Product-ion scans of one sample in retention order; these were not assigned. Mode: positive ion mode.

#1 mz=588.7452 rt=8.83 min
{"productMz": [186.127, 117.092, 247.832, 233.182, 81.031, 302.210, 175.134, 313.203, 564.400, 302.714], "relInt": [999, 721, 582, 489, 407, 381, 361, 273, 268, 258]}

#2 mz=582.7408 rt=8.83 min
{"productMz": [117.092, 87.042, 186.126, 175.133, 184.890, 409.258, 280.268, 81.029, 235.967, 235.184], "relInt": [999, 663, 456, 369, 362, 335, 328, 322, 268, 248]}

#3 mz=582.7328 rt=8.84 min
{"productMz": [117.091, 215.144, 186.124, 87.045, 273.190, 248.170, 233.171, 81.032, 299.143, 310.829], "relInt": [999, 806, 758, 741, 717, 540, 516, 475, 475, 467]}

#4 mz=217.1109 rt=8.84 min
{"productMz": [90.976, 80.948, 134.081, 148.080, 161.082, 176.121, 177.115, 188.115, 190.116, 176.077], "relInt": [999, 916, 430, 375, 375, 319, 291, 291, 250, 236]}

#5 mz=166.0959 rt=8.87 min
{"productMz": [166.100, 124.087, 148.087, 125.085, 84.044, 149.084, 164.088], "relInt": [999, 791, 189, 95, 86, 86, 25]}

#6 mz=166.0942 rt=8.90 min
{"productMz": [124.086, 125.070, 125.082, 148.089, 84.045, 150.064, 149.088, 126.105], "relInt": [999, 94, 88, 88, 64, 56, 46, 33]}

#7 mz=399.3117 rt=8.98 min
{"productMz": [184.888, 226.951, 397.290, 190.898, 284.826, 154.988, 105.003, 90.976, 142.939, 233.066], "relInt": [999, 682, 635, 588, 540, 423, 388, 376, 329, 329]}

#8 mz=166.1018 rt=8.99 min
{"productMz": [166.098, 124.086, 125.091, 149.081, 148.083, 84.044, 125.069, 107.058, 124.040, 138.107], "relInt": [999, 777, 64, 51, 48, 36, 36, 35, 29, 29]}

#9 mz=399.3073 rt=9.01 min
{"productMz": [399.310, 397.179, 284.814, 184.897, 135.005, 90.975, 183.060, 332.988, 101.093, 396.438], "relInt": [999, 168, 136, 98, 87, 85, 83, 77, 66, 57]}

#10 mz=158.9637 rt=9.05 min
{"productMz": [90.976, 158.960, 101.003], "relInt": [999, 49, 42]}

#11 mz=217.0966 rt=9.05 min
{"productMz": [80.947, 90.979, 176.094, 215.132, 215.072, 174.109], "relInt": [999, 758, 723, 396, 379, 327]}

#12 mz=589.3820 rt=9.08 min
{"productMz": [587.548, 589.386, 184.889, 587.429, 87.045, 287.193, 346.851, 587.659], "relInt": [999, 162, 60, 60, 43, 39, 36, 32]}

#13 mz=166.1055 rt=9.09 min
{"productMz": [124.087, 148.085, 125.071, 84.045, 149.083, 83.057, 107.061, 125.091, 85.038], "relInt": [999, 134, 104, 89, 63, 52, 42, 40, 39]}

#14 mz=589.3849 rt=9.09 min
{"productMz": [587.552, 289.082, 587.427, 235.963, 216.922, 437.118, 384.802, 140.974, 546.078, 229.144], "relInt": [999, 45, 44, 43, 41, 41, 36, 33, 33, 32]}

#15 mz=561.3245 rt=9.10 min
{"productMz": [561.322, 559.375, 282.282, 310.312, 559.512, 226.949, 299.310, 395.007, 169.040, 90.976], "relInt": [999, 769, 644, 462, 339, 280, 136, 136, 120, 115]}

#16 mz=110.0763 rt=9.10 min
{"productMz": [106.015, 82.940, 93.042], "relInt": [999, 257, 228]}

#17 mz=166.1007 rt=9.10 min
{"productMz": [166.098, 124.087, 148.089, 125.071, 149.073, 123.092], "relInt": [999, 766, 89, 61, 27, 24]}

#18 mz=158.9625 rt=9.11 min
{"productMz": [90.976, 132.070, 158.959, 143.077, 91.984], "relInt": [999, 123, 117, 73, 53]}

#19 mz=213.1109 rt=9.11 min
{"productMz": [213.111, 195.125, 151.913, 147.089, 152.010, 172.065, 173.095, 146.971, 153.103, 179.142], "relInt": [999, 117, 96, 84, 81, 81, 69, 54, 54, 51]}

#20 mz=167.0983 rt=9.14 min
{"productMz": [124.087, 167.099, 125.085, 150.068], "relInt": [999, 229, 132, 53]}

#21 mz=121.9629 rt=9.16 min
{"productMz": [121.965, 83.061], "relInt": [999, 87]}

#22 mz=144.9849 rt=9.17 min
{"productMz": [121.965, 144.982, 131.963, 123.964], "relInt": [999, 315, 153, 35]}

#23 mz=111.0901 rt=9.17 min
{"productMz": [111.091, 97.007, 96.110, 94.064], "relInt": [999, 122, 46, 32]}

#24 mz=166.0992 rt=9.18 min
{"productMz": [166.098, 124.087, 125.081, 148.090, 84.045, 151.014, 123.090, 82.024, 85.038, 124.054], "relInt": [999, 516, 62, 48, 34, 33, 26, 20, 20, 19]}

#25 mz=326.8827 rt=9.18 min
{"productMz": [90.975, 158.965, 190.024, 324.325, 231.103, 309.110, 123.161, 214.985, 145.090, 111.010], "relInt": [999, 442, 117, 86, 78, 74, 71, 71, 69, 67]}

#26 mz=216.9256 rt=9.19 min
{"productMz": [90.975, 80.944, 146.077, 174.104, 150.115, 87.977, 158.079, 165.066, 175.120, 134.098], "relInt": [999, 976, 388, 376, 317, 294, 294, 282, 282, 259]}

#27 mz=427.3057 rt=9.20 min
{"productMz": [427.304, 90.976, 226.956, 252.872, 87.976, 311.151, 232.993, 233.920, 329.246, 134.104], "relInt": [999, 297, 141, 141, 102, 102, 99, 93, 93, 90]}

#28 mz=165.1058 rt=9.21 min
{"productMz": [124.088, 84.043, 148.083, 150.083, 125.074, 137.109, 123.065], "relInt": [999, 103, 61, 55, 45, 40, 35]}

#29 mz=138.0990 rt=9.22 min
{"productMz": [138.103, 120.057, 98.078], "relInt": [999, 54, 45]}

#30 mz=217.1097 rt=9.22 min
{"productMz": [80.947, 90.975, 159.095, 169.076, 105.058, 158.098, 174.066, 145.090, 108.990, 158.966], "relInt": [999, 319, 186, 175, 154, 138, 133, 112, 106, 85]}

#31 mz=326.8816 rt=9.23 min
{"productMz": [90.977, 158.965, 208.918, 283.147, 148.016, 190.899, 92.982, 82.943, 214.047, 224.098], "relInt": [999, 322, 81, 79, 71, 69, 64, 60, 58, 58]}

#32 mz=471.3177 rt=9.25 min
{"productMz": [471.324, 469.300, 233.021, 469.416, 184.889, 293.019, 426.320, 133.088, 135.001, 134.984], "relInt": [999, 125, 100, 94, 89, 89, 86, 83, 80, 78]}

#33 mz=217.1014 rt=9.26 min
{"productMz": [217.105, 80.948, 90.974, 167.022, 190.074, 108.041, 158.950, 159.064], "relInt": [999, 324, 62, 61, 38, 28, 28, 28]}

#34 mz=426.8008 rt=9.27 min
{"productMz": [90.976, 226.948, 267.145, 252.082, 255.175, 424.506, 425.256, 141.079, 177.159, 89.060], "relInt": [999, 623, 296, 280, 264, 256, 248, 240, 240, 232]}

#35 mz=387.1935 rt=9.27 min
{"productMz": [387.197, 385.249, 385.347, 80.947, 385.299, 354.053, 385.054, 353.161, 82.944, 252.875], "relInt": [999, 222, 152, 127, 83, 79, 77, 75, 71, 71]}

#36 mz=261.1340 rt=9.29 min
{"productMz": [261.133, 158.969, 90.976, 259.096, 173.991, 164.053, 213.980, 91.979, 177.140, 214.040], "relInt": [999, 122, 69, 60, 53, 51, 51, 48, 48, 44]}

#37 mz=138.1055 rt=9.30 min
{"productMz": [138.103, 98.059, 81.071, 119.060], "relInt": [999, 50, 48, 37]}

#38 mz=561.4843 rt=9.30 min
{"productMz": [559.384, 559.519, 561.478, 90.977, 310.314, 158.965, 559.865, 80.947, 195.973, 558.490], "relInt": [999, 769, 690, 371, 343, 305, 285, 178, 175, 154]}

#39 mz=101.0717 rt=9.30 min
{"productMz": [101.071, 83.086], "relInt": [999, 24]}

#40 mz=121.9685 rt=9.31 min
{"productMz": [121.966, 105.043, 82.064], "relInt": [999, 192, 171]}

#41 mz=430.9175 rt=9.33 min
{"productMz": [226.952, 429.285, 158.964, 90.975, 429.317, 428.303, 428.340, 429.373, 169.035, 362.940], "relInt": [999, 543, 490, 282, 271, 141, 137, 124, 121, 121]}

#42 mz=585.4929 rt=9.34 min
{"productMz": [585.493, 582.881, 368.948, 583.372, 582.364, 195.969, 300.956, 206.146, 489.346, 582.851], "relInt": [999, 812, 762, 724, 712, 549, 524, 512, 450, 450]}

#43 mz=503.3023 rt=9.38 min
{"productMz": [184.888, 298.980, 226.954, 457.274, 501.324, 452.946, 372.030, 266.196, 170.035, 335.123], "relInt": [999, 936, 825, 825, 730, 650, 619, 571, 523, 507]}

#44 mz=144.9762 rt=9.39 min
{"productMz": [121.966, 131.963, 122.970, 123.964], "relInt": [999, 148, 47, 32]}

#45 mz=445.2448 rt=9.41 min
{"productMz": [445.243, 443.330, 341.192, 443.215, 308.958, 377.235, 362.342, 216.928, 299.924, 147.010], "relInt": [999, 563, 97, 86, 71, 69, 67, 60, 52, 50]}

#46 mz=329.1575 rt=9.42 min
{"productMz": [329.156, 207.120, 158.969, 90.973, 155.964, 165.103, 327.136, 87.980, 149.059, 181.156], "relInt": [999, 335, 148, 143, 107, 87, 87, 78, 75, 70]}

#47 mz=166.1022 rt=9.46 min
{"productMz": [124.087, 125.087, 148.086, 84.044, 143.964], "relInt": [999, 127, 69, 63, 38]}

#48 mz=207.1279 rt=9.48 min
{"productMz": [207.125, 165.115, 148.087, 124.084, 149.071, 134.985, 164.115, 188.112, 164.075, 190.098], "relInt": [999, 384, 124, 119, 62, 57, 57, 52, 48, 45]}

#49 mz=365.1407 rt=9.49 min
{"productMz": [365.136, 226.952, 90.974, 158.950, 158.967, 363.112, 363.253, 252.877, 263.118, 346.274], "relInt": [999, 286, 89, 89, 89, 79, 72, 64, 64, 64]}

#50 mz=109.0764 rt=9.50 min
{"productMz": [109.076, 83.061], "relInt": [999, 39]}

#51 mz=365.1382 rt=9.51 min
{"productMz": [365.140, 158.966, 226.954, 90.975, 309.136, 243.102, 172.088, 221.114, 302.163, 363.171], "relInt": [999, 225, 171, 116, 84, 81, 72, 58, 56, 53]}

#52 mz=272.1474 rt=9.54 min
{"productMz": [272.151, 230.143, 148.084, 270.274, 239.017, 125.087, 221.760, 231.121, 189.115, 197.051], "relInt": [999, 868, 232, 142, 134, 119, 84, 84, 78, 73]}

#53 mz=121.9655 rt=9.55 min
{"productMz": [122.095, 121.967, 121.949, 122.060], "relInt": [999, 629, 111, 57]}

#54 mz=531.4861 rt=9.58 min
{"productMz": [531.490, 226.952, 158.968, 436.942, 499.314, 529.272, 249.882, 529.402, 376.229, 90.974], "relInt": [999, 491, 154, 70, 51, 51, 50, 47, 45, 43]}

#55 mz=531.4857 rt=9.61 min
{"productMz": [531.485, 226.952, 90.976, 158.964, 454.929, 529.271, 529.377, 233.080, 436.948, 389.141], "relInt": [999, 133, 62, 58, 19, 17, 17, 16, 16, 14]}

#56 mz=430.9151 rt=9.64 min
{"productMz": [226.951, 429.281, 90.977, 428.301, 158.961, 228.954, 197.087, 365.052, 259.004, 428.934], "relInt": [999, 366, 228, 162, 109, 46, 45, 43, 41, 41]}

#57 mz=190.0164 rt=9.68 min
{"productMz": [104.008, 87.977, 105.006, 147.015, 160.096, 148.084, 162.084, 173.033, 89.991, 97.074], "relInt": [999, 539, 290, 217, 164, 113, 113, 101, 95, 95]}

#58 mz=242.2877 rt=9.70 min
{"productMz": [242.285, 107.965, 90.979, 195.963, 106.952, 174.018, 184.887, 133.075, 169.088, 85.103], "relInt": [999, 118, 80, 80, 64, 47, 47, 43, 39, 32]}

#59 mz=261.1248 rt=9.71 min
{"productMz": [90.977, 126.024, 216.135, 161.060, 124.083, 84.081, 149.059, 180.060, 259.187, 148.008], "relInt": [999, 542, 271, 262, 254, 220, 220, 212, 203, 186]}

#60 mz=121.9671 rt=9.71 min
{"productMz": [121.966, 82.064, 105.066, 83.060], "relInt": [999, 83, 76, 65]}

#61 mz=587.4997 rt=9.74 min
{"productMz": [587.503, 226.957, 233.026, 494.913, 263.958, 517.245, 585.437, 80.948, 226.881, 582.731], "relInt": [999, 125, 118, 115, 93, 69, 66, 64, 62, 61]}

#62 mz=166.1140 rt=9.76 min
{"productMz": [124.087, 125.071, 125.091, 148.088, 107.058, 123.093], "relInt": [999, 74, 68, 63, 41, 34]}

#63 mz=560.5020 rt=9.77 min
{"productMz": [560.498, 457.275, 90.975, 226.946, 546.541, 257.289, 428.999, 229.099, 117.094, 543.731], "relInt": [999, 86, 75, 68, 68, 59, 59, 57, 55, 55]}

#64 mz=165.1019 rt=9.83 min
{"productMz": [124.087, 107.061, 125.076, 148.090, 81.044, 84.040, 76.110], "relInt": [999, 86, 69, 64, 59, 38, 30]}

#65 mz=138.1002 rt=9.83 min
{"productMz": [138.103, 123.081, 80.951, 79.014, 84.072], "relInt": [999, 71, 52, 50, 48]}

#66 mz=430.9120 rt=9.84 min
{"productMz": [226.953, 429.281, 158.964, 90.977, 428.301, 429.320, 429.382, 216.923, 227.956, 373.213], "relInt": [999, 277, 227, 186, 174, 150, 105, 99, 82, 67]}

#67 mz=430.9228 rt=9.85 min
{"productMz": [226.952, 429.278, 90.975, 158.964, 90.993, 82.942, 428.303, 216.928, 171.028, 215.998], "relInt": [999, 386, 292, 292, 90, 75, 75, 66, 61, 59]}

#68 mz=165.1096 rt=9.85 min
{"productMz": [124.087, 148.086, 125.089, 83.057, 123.089, 125.074, 124.059, 107.060], "relInt": [999, 162, 86, 84, 77, 75, 46, 44]}

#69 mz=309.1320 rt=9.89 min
{"productMz": [309.132, 307.149, 172.979, 263.738, 237.112, 143.082, 171.035, 80.951, 177.087, 179.068], "relInt": [999, 98, 89, 80, 68, 66, 64, 62, 62, 62]}

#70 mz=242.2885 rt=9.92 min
{"productMz": [242.285, 195.975, 107.966, 175.031, 213.979, 177.981, 186.067, 226.132, 196.977, 184.891], "relInt": [999, 197, 192, 75, 57, 49, 40, 40, 38, 37]}

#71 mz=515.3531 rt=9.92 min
{"productMz": [515.360, 226.951, 331.944, 399.935, 513.229, 409.219, 245.993, 230.218, 425.869, 91.978], "relInt": [999, 187, 147, 140, 115, 96, 83, 81, 79, 74]}

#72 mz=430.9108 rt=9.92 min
{"productMz": [226.953, 90.976, 429.284, 158.963, 334.146, 429.342, 428.310, 297.114, 235.968, 291.988], "relInt": [999, 310, 232, 184, 82, 75, 62, 53, 49, 49]}

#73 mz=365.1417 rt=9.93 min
{"productMz": [365.137, 158.964, 226.952, 90.976, 184.889, 239.122, 296.916, 226.924, 363.166, 228.955], "relInt": [999, 505, 460, 418, 77, 65, 61, 60, 60, 59]}

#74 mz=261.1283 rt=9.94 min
{"productMz": [261.130, 126.028, 90.977, 158.967, 167.061, 207.130, 126.010, 189.096, 77.006, 106.013], "relInt": [999, 262, 240, 129, 87, 76, 57, 52, 50, 46]}

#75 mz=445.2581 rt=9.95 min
{"productMz": [443.337, 443.235, 399.239, 90.978, 233.021, 264.977, 175.970, 195.969, 399.935, 196.974], "relInt": [999, 374, 239, 226, 217, 174, 165, 161, 156, 148]}

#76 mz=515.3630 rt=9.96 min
{"productMz": [90.977, 263.960, 255.119, 311.931, 233.028, 390.966, 255.067, 226.955, 242.053, 342.664], "relInt": [999, 780, 538, 439, 395, 395, 384, 373, 373, 340]}

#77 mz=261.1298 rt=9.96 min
{"productMz": [261.132, 126.028, 90.976, 122.059, 131.008, 159.076, 176.091, 193.014, 215.999, 218.101], "relInt": [999, 212, 154, 96, 61, 55, 48, 45, 45, 45]}

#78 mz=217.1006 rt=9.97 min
{"productMz": [90.973, 80.945, 148.937, 176.130, 176.079, 156.172, 141.067, 175.087, 146.072, 87.977], "relInt": [999, 789, 789, 719, 596, 473, 386, 386, 368, 333]}

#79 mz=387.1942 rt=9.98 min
{"productMz": [385.259, 169.031, 385.166, 255.121, 341.023, 152.009, 318.983, 82.945, 182.954, 275.920], "relInt": [999, 465, 290, 267, 267, 221, 203, 197, 197, 192]}

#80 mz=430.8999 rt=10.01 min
{"productMz": [226.952, 429.285, 158.967, 90.976, 428.306, 102.071, 428.276, 429.389, 195.975, 198.073], "relInt": [999, 438, 197, 164, 107, 68, 57, 57, 52, 50]}

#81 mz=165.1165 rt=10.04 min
{"productMz": [124.087, 165.114, 125.084, 125.068, 148.085, 149.079, 84.053, 162.035, 125.107, 83.060], "relInt": [999, 461, 90, 76, 75, 58, 47, 44, 35, 32]}

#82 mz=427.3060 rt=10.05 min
{"productMz": [427.302, 226.952, 425.213, 90.975, 425.284, 158.964, 101.065, 425.342, 181.090, 211.092], "relInt": [999, 404, 390, 272, 199, 176, 117, 114, 94, 88]}

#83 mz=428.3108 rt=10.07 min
{"productMz": [226.954, 158.966, 90.976, 428.311, 191.019, 312.303, 132.995, 222.123, 386.979, 426.203], "relInt": [999, 768, 721, 430, 259, 163, 159, 139, 127, 115]}

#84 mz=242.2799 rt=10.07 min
{"productMz": [173.992, 90.976, 203.135, 195.962, 160.083, 213.982, 88.983, 106.955, 121.070, 201.110], "relInt": [999, 862, 842, 784, 764, 725, 646, 646, 627, 627]}

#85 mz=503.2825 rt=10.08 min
{"productMz": [503.283, 501.344, 501.312, 457.290, 226.957, 298.972, 445.356, 206.908, 343.216, 233.029], "relInt": [999, 252, 149, 129, 115, 97, 92, 83, 83, 80]}

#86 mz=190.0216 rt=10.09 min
{"productMz": [104.007, 87.977, 105.003, 147.016, 172.088, 108.080, 122.008, 148.039, 165.988, 149.079], "relInt": [999, 495, 393, 184, 96, 79, 73, 73, 73, 70]}

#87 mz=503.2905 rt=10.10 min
{"productMz": [457.275, 501.348, 90.977, 184.888, 226.961, 458.283, 301.000, 333.020, 335.179, 147.020], "relInt": [999, 986, 733, 680, 653, 480, 466, 453, 440, 426]}

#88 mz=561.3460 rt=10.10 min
{"productMz": [559.381, 559.519, 515.323, 223.964, 559.464, 522.286, 148.009, 169.040, 191.013, 317.877], "relInt": [999, 432, 111, 103, 103, 95, 83, 81, 79, 75]}

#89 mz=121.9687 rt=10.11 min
{"productMz": [121.965, 82.067, 95.058, 80.051, 83.059, 105.067], "relInt": [999, 122, 99, 95, 85, 54]}

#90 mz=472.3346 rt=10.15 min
{"productMz": [472.337, 469.314, 169.032, 404.975, 135.002, 337.075, 268.999, 337.108, 429.195, 336.980], "relInt": [999, 237, 210, 191, 184, 161, 157, 126, 126, 119]}

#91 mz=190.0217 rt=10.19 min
{"productMz": [104.008, 87.977, 122.019, 173.082, 147.028, 148.102, 172.085, 147.053, 165.987, 167.939], "relInt": [999, 684, 195, 115, 99, 96, 61, 59, 56, 56]}

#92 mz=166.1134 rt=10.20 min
{"productMz": [124.087, 125.091, 84.043, 107.061, 150.079, 123.075, 148.117, 126.076, 151.010, 83.059], "relInt": [999, 167, 77, 74, 37, 36, 34, 33, 33, 32]}

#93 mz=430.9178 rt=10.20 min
{"productMz": [226.951, 428.303, 158.964, 90.977, 429.291, 429.319, 227.959, 163.101, 180.032, 123.045], "relInt": [999, 265, 215, 157, 143, 127, 98, 52, 50, 47]}

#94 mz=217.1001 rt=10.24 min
{"productMz": [80.948, 90.977, 82.949, 186.109, 171.904, 174.107, 108.070, 80.928, 188.138, 160.094], "relInt": [999, 768, 330, 305, 281, 281, 231, 206, 198, 190]}

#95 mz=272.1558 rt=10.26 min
{"productMz": [272.152, 230.140, 148.090, 270.289, 172.088, 232.125, 231.124, 232.082, 203.068, 188.082], "relInt": [999, 547, 201, 173, 170, 166, 148, 126, 97, 91]}

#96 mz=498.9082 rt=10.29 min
{"productMz": [226.951, 158.964, 101.072, 90.975, 495.809, 168.037, 140.976, 497.282, 295.895, 421.023], "relInt": [999, 219, 201, 145, 130, 114, 109, 107, 92, 92]}

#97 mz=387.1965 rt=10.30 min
{"productMz": [387.198, 169.033, 385.282, 385.179, 191.017, 152.008, 168.035, 385.221, 186.996, 253.137], "relInt": [999, 210, 151, 95, 92, 89, 83, 75, 72, 67]}

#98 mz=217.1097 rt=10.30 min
{"productMz": [80.945, 90.974, 176.118, 148.017, 137.095, 82.945, 177.121], "relInt": [999, 218, 164, 153, 115, 109, 93]}

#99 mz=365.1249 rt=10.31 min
{"productMz": [90.976, 226.947, 158.964, 223.099, 227.903, 305.177, 93.036, 155.045, 247.069, 330.203], "relInt": [999, 909, 597, 185, 166, 128, 123, 123, 114, 109]}

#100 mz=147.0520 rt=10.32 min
{"productMz": [123.964, 121.966, 133.961, 122.968, 80.944], "relInt": [999, 100, 92, 45, 32]}

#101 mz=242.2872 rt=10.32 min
{"productMz": [242.284, 195.969, 107.967, 90.977, 149.068, 108.059, 131.083, 158.961, 99.017, 173.981], "relInt": [999, 262, 238, 123, 57, 55, 53, 53, 51, 51]}

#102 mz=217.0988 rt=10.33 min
{"productMz": [80.947, 90.973, 159.077, 176.100, 201.157, 148.006, 118.061, 150.930, 200.097, 148.982], "relInt": [999, 224, 197, 184, 184, 177, 156, 150, 136, 109]}

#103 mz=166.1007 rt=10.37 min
{"productMz": [124.087, 166.099, 125.074, 107.063, 148.087, 120.086], "relInt": [999, 886, 153, 37, 33, 32]}

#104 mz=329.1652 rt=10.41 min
{"productMz": [213.987, 90.976, 148.005, 132.086, 213.021, 240.272, 137.054, 158.962, 207.133, 191.063], "relInt": [999, 887, 314, 296, 296, 277, 268, 268, 268, 259]}

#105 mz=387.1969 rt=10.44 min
{"productMz": [387.199, 385.258, 385.207, 342.196, 385.296, 255.117, 341.195, 169.032, 184.055, 348.042], "relInt": [999, 272, 130, 118, 113, 104, 87, 79, 79, 77]}

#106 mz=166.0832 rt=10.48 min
{"productMz": [124.087, 125.070, 148.081, 125.085, 123.092], "relInt": [999, 115, 110, 100, 94]}

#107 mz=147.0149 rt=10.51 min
{"productMz": [123.964, 133.960, 122.966], "relInt": [999, 113, 46]}

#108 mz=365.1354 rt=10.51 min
{"productMz": [365.138, 158.964, 226.953, 90.975, 233.025, 363.214, 305.174, 243.101, 363.176, 363.142], "relInt": [999, 498, 462, 384, 86, 73, 60, 52, 50, 49]}

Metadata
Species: Homo sapiens
Instrument: impact
Extract: ethanol-water (9:1)
Clinical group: healthy
Method: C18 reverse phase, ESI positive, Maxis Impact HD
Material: feces
Time: day 24
Study: Malawi Legume Study
Tags: Stool, metabolomics
Accession: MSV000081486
